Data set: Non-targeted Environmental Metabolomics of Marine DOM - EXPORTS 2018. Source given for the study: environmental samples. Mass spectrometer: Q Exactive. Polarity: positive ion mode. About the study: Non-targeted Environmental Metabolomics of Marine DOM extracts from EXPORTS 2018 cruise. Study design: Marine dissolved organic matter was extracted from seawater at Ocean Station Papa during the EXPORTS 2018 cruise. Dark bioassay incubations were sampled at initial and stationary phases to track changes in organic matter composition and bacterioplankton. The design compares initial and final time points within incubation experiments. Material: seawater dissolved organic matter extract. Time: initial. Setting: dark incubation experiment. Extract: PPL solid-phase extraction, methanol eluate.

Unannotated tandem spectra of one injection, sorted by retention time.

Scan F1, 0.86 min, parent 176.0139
high, over 30%: 106.9919, 125.0025. mid, 5 to 30%: 78.9972, 97.0076, 158.0029, 176.0134.

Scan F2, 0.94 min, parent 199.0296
high, over 30%: 106.9919, 125.0025, 158.0029. mid, 5 to 30%: 97.0076, 176.0134. low, up to 5%: 78.9972.

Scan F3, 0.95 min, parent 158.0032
high, over 30%: 97.0075, 106.9918, 125.0023. mid, 5 to 30%: 78.9971.

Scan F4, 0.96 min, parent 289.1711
high, over 30%: 90.1099, 91.1132, 170.0668, 171.0701, 224.1694, 289.1713. mid, 5 to 30%: 76.0306, 76.0945, 77.0334, 78.0366, 88.0579, 134.0633, 135.0665, 153.0403, 154.0436, 183.0765, 189.1321, 225.1723.

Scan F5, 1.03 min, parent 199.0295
high, over 30%: 106.9920, 125.0025, 158.0029, 176.0135. mid, 5 to 30%: 97.0077.

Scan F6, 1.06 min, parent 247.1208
high, over 30%: 154.0870. mid, 5 to 30%: 155.0903.

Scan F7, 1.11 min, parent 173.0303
high, over 30%: 122.0192, 150.0142. mid, 5 to 30%: 99.0033, 132.0036.

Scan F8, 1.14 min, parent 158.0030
high, over 30%: 97.0075, 106.9918, 125.0024. mid, 5 to 30%: 78.9972.

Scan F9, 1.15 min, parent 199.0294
high, over 30%: 106.9920, 125.0025, 158.0030. mid, 5 to 30%: 97.0077, 176.0135. low, up to 5%: 78.9972, 157.0972.

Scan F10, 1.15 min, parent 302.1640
high, over 30%: 271.1498, 302.1640. mid, 5 to 30%: 122.0713. low, up to 5%: 81.0438, 150.0856, 152.1012, 284.1538.

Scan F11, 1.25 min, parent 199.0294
high, over 30%: 106.9920, 125.0026, 158.0030, 176.0135. mid, 5 to 30%: 97.0076.

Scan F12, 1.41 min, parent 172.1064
high, over 30%: 125.0976, 126.1009. mid, 5 to 30%: 100.0939, 100.1121, 148.9771. low, up to 5%: 137.0693, 172.1088.

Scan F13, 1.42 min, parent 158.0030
high, over 30%: 97.0075, 106.9918, 125.0024. mid, 5 to 30%: 78.9971.

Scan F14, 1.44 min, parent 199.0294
high, over 30%: 100.0757, 106.9920, 125.0025, 158.0029, 176.0134. mid, 5 to 30%: 97.0076.

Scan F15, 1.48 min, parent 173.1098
high, over 30%: 122.0192, 126.1009, 150.0142. mid, 5 to 30%: 99.0033, 127.1042, 132.0035. low, up to 5%: 109.0743, 149.9404, 173.1100.

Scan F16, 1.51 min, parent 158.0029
high, over 30%: 97.0076, 106.9919, 125.0024. mid, 5 to 30%: 78.9972.

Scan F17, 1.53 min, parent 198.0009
high, over 30%: 174.9850, 198.0009. mid, 5 to 30%: 156.9745. low, up to 5%: 179.9903.

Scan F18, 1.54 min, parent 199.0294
high, over 30%: 100.0757, 106.9920, 125.0025, 158.0029, 176.0134. mid, 5 to 30%: 97.0077. low, up to 5%: 78.9973.

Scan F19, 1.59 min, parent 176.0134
high, over 30%: 106.9920, 125.0026. mid, 5 to 30%: 97.0077, 158.0030, 176.0135. low, up to 5%: 78.9972.

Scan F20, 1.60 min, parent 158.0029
high, over 30%: 97.0076, 106.9919, 125.0025. mid, 5 to 30%: 78.9972.

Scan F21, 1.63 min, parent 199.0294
high, over 30%: 106.9920, 125.0026, 158.0030, 176.0135. mid, 5 to 30%: 97.0077. low, up to 5%: 100.0758.

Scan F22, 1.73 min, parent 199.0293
high, over 30%: 106.9920, 125.0025, 158.0029, 176.0134. mid, 5 to 30%: 97.0077.

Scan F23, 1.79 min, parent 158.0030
high, over 30%: 97.0076, 106.9919, 125.0024. mid, 5 to 30%: 78.9972.

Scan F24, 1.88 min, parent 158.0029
high, over 30%: 97.0076, 106.9919, 125.0024. mid, 5 to 30%: 78.9972.

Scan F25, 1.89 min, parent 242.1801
high, over 30%: 76.0670, 77.0704, 242.1774. mid, 5 to 30%: 90.1099, 91.1132, 122.0875, 123.0908, 124.0943, 137.1187, 138.1219, 195.1709, 224.0914, 224.1689.

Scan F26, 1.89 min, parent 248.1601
high, over 30%: 127.1043, 128.1076. mid, 5 to 30%: 248.1639.

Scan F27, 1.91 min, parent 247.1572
high, over 30%: 126.1010, 127.1043. mid, 5 to 30%: 128.1077, 247.1537. low, up to 5%: 76.0945, 91.1133.

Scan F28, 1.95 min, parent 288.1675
high, over 30%: 223.1661, 288.1632. mid, 5 to 30%: 75.0913, 76.0670, 77.0704, 90.1100, 118.1239, 146.1191, 147.1224, 176.1572, 177.1604, 193.1277, 194.1309, 205.1556, 224.1693, 241.1587, 270.1561, 271.1415.

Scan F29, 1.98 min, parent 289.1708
high, over 30%: 77.0704, 224.1694. mid, 5 to 30%: 76.0670, 88.0579, 90.1099, 91.1132, 118.1243, 147.1224, 148.1258, 177.1605, 178.1636, 194.1311, 195.1345, 206.1585, 225.1729, 242.1624, 271.1602, 289.1742.

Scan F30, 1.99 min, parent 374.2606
high, over 30%: 75.0911, 76.0945, 90.1099, 91.1133, 193.1920, 194.1951, 223.1931. mid, 5 to 30%: 89.1066, 135.1223, 152.0738, 153.0773, 195.1985, 222.1907, 270.1750, 293.1028, 321.0973, 339.1087, 374.2557.

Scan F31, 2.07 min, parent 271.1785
high, over 30%: 88.0579, 90.1099, 91.1132, 137.1187, 138.1221, 206.1588, 253.1677. mid, 5 to 30%: 87.0545, 106.0683, 134.0826, 163.0751, 179.0704, 207.1619, 235.1565, 253.1183, 254.1016. low, up to 5%: 135.0805, 226.1078.

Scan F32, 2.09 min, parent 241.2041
high, over 30%: 90.1099, 91.1133. mid, 5 to 30%: 88.0386, 89.0419, 241.2039.

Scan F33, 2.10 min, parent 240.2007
high, over 30%: 89.1066, 90.1099, 91.1132. mid, 5 to 30%: 88.0386, 240.1995. low, up to 5%: 87.0353.

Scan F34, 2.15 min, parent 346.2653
high, over 30%: 76.0945, 90.1100, 91.1133, 194.1952, 195.1985. mid, 5 to 30%: 75.0912, 209.1497, 210.1534, 223.1936, 224.1968, 227.1612, 311.0757, 311.1134, 328.2531. low, up to 5%: 124.0788, 247.0953, 293.1022.

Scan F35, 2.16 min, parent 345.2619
high, over 30%: 76.0945, 90.1099, 91.1133, 193.1918, 194.1951, 222.1903. mid, 5 to 30%: 75.0911, 89.1066, 120.0808, 195.1984, 223.1933, 226.1574, 227.1609, 327.2517. low, up to 5%: 209.1500, 328.1035.

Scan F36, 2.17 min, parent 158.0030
high, over 30%: 97.0076, 106.9920, 125.0025. mid, 5 to 30%: 78.9972.

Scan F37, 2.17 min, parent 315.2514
high, over 30%: 76.0945, 90.1100, 91.1133, 194.1952, 195.1985. mid, 5 to 30%: 75.0911, 211.1661, 212.1693, 223.1935, 224.1970, 284.1620. low, up to 5%: 122.0715.

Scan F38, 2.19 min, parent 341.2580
high, over 30%: 222.1538, 223.1571. mid, 5 to 30%: 88.1033, 89.1067, 90.1100, 91.1132, 120.0840, 121.0873, 192.1789, 193.1818, 221.1775, 222.1806, 277.1157, 278.1037, 296.1123, 305.1127, 323.1229, 324.1062.

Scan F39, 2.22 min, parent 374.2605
high, over 30%: 75.0911, 76.0945, 90.1099, 91.1133, 193.1918, 194.1952, 222.1901, 223.1936. mid, 5 to 30%: 89.1065, 152.0739, 153.0773, 195.1987, 224.1971, 255.1486, 271.1795, 293.1015, 321.0974, 339.1079.

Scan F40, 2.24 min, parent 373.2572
high, over 30%: 75.0911, 76.0944, 89.1066, 90.1099, 91.1133, 192.1884, 193.1919, 194.1951. mid, 5 to 30%: 137.0741, 149.1379, 152.0741, 208.2113, 209.2139, 221.1868, 222.1900, 223.1929, 254.1437, 255.1477.

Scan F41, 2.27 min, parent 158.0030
high, over 30%: 97.0077, 106.9920, 125.0025. mid, 5 to 30%: 78.9972.

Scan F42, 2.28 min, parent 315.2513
high, over 30%: 76.0945, 90.1099, 91.1133, 194.1951, 223.1934. mid, 5 to 30%: 75.0911, 195.1984, 196.1471, 197.1501, 224.1970, 284.1625.

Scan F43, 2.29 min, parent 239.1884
high, over 30%: 91.1132, 120.0841, 121.0874, 239.1885. mid, 5 to 30%: 90.1099, 165.1023, 203.1180, 221.1289. low, up to 5%: 76.0945, 89.0596, 135.1227, 175.1231, 177.1390, 192.1791, 221.0921, 222.1120.

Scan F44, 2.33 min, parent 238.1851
high, over 30%: 89.1066, 90.1099, 91.1132, 119.0807, 120.0841, 121.0874, 238.1822. mid, 5 to 30%: 75.0911, 76.0945, 88.1032, 101.0597, 134.1193, 135.1226, 160.0757, 180.1387, 192.1019, 220.0964, 220.1307.

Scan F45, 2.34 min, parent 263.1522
high, over 30%: 126.1009, 127.1043, 173.1098, 174.1132, 216.1431. mid, 5 to 30%: 128.1077, 170.1184, 175.1162, 217.1486, 245.0934, 245.1248. low, up to 5%: 165.0777.

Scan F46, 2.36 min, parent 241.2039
high, over 30%: 76.0945, 90.1099, 91.1133. mid, 5 to 30%: 75.0911, 194.1950, 241.2038.

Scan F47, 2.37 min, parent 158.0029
high, over 30%: 97.0076, 106.9919, 125.0025. mid, 5 to 30%: 78.9972.

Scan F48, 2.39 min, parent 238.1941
high, over 30%: 75.0912, 76.0945, 88.1033, 89.1066, 90.1100, 91.1133, 120.0842, 121.0876. mid, 5 to 30%: 87.0999, 119.0807, 133.1160, 134.1191, 135.1224, 150.0910, 192.1018, 202.0862, 220.0970, 220.1336.

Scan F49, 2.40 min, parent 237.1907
high, over 30%: 75.0912, 88.1033, 89.1066, 90.1100, 219.1137. mid, 5 to 30%: 76.0945, 87.1000, 91.1133, 118.0770, 119.0807, 120.0843, 121.0881, 134.1189, 191.1196, 193.0981, 201.1023, 219.1471, 237.1900.

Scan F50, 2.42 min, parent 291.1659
high, over 30%: 141.0787, 168.0614, 210.1043. mid, 5 to 30%: 90.0655, 124.0791, 126.1010, 127.1044, 135.1225, 183.1136, 184.1168, 185.1305, 230.1226, 257.1133, 273.1234, 273.1591, 274.1401. low, up to 5%: 89.0621, 173.1100.

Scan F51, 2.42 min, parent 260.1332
high, over 30%: 153.0837, 154.0871. mid, 5 to 30%: 89.0428, 90.0462, 224.1115, 260.1297.

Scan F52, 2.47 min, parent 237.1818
high, over 30%: 89.1066, 90.1099, 119.0807, 120.0841. mid, 5 to 30%: 88.1033, 91.1133, 118.0774, 121.0761, 121.0874, 191.1195, 193.1338, 219.0763, 219.1138, 219.1490, 237.1817. low, up to 5%: 202.1343.

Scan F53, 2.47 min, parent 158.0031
high, over 30%: 97.0077, 106.9920, 125.0026. mid, 5 to 30%: 78.9972.

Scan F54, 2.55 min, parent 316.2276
high, over 30%: 77.0704, 87.0442, 91.1133, 105.0925, 150.1141, 151.1174, 179.1124, 180.1157. mid, 5 to 30%: 76.0670, 90.1099, 104.0892, 105.0845, 132.1037, 137.1189, 138.1222, 175.0966, 242.1800, 251.1976.

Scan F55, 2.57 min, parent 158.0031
high, over 30%: 97.0077, 106.9920, 125.0026. mid, 5 to 30%: 78.9973.

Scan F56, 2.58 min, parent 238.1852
high, over 30%: 90.1100, 91.1133, 119.0808, 120.0842, 121.0876, 238.1820. mid, 5 to 30%: 75.0912, 76.0945, 89.1066, 166.0864, 167.0898, 176.1051, 192.1024, 220.0961, 220.1312. low, up to 5%: 88.0944, 134.1190, 202.0858.

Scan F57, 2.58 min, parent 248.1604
high, over 30%: 127.1043, 128.1077, 174.1133, 175.1166. mid, 5 to 30%: 201.1511, 248.1636.

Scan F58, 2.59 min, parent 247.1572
high, over 30%: 126.1010, 127.1043, 173.1099, 174.1133. mid, 5 to 30%: 90.1100, 91.1133, 128.1077, 175.1167, 200.1478. low, up to 5%: 89.0978.

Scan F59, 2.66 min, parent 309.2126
high, over 30%: 90.1100, 91.1133. mid, 5 to 30%: 76.0945, 190.1082, 223.1081, 291.1345. low, up to 5%: 191.1116.

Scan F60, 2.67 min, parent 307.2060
high, over 30%: 89.1066, 90.1100, 91.1133. mid, 5 to 30%: 75.0911, 76.0946, 88.1033, 189.1048, 190.1083, 245.1299, 289.1181, 307.2057.
